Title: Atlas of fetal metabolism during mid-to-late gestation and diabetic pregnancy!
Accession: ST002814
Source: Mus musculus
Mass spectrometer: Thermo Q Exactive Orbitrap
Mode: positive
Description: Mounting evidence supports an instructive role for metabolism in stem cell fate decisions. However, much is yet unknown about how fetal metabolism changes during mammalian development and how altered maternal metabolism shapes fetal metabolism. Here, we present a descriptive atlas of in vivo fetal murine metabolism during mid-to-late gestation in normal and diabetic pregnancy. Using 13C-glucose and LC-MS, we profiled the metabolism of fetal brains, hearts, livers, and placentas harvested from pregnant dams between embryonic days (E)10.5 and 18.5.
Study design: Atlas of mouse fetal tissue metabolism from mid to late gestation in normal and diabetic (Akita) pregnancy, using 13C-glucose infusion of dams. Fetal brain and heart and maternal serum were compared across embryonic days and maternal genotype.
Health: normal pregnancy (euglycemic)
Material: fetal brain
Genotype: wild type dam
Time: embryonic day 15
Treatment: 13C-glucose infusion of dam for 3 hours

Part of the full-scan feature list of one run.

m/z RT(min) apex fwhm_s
590.3588 1.37 1.8e6 12
504.3224 1.42 6.4e7 15
487.2953 1.42 1.8e6 15
836.5421 1.42 1.5e6 15
904.5881 1.42 1.1e6 12
532.3537 1.42 9.9e5 12
518.3378 1.42 7.3e5 12
766.5326 1.42 6.5e5 24
902.5739 1.42 5.2e5 21
884.5406 1.42 4.5e5 12
812.5427 1.42 4.4e5 12
740.5199 1.42 4.3e5 21
801.5506 1.42 3.7e5 12
876.5565 1.42 3.4e5 12
990.6103 1.42 3.0e5 12
808.5125 1.42 2.4e5 12
654.3301 1.47 4.5e6 15
638.3351 1.47 1.2e6 18
764.5199 1.47 1.1e6 21
748.5249 1.47 8.6e5 21
790.5348 1.47 6.4e5 18
485.2879 1.47 6.0e5 20
680.4781 1.47 5.6e5 18
830.5669 1.47 5.4e5 20
794.6022 1.47 5.3e5 26
376.3408 1.47 5.2e5 29
750.5385 1.47 4.5e5 21
792.5502 1.47 4.4e5 15
351.2420 1.47 3.9e5 18
774.5403 1.47 3.0e5 29
637.3028 1.47 3.0e5 15
389.2524 1.47 2.6e5 24
256.8497 1.47 2.5e5 11
72.7028 1.47 2.5e5 12
858.5972 1.47 2.5e5 15
295.1949 1.47 2.4e5 14
672.3409 1.47 2.4e5 15
860.6129 1.47 2.4e5 20
732.3386 1.47 2.3e5 14
89.7293 1.47 2.2e5 20
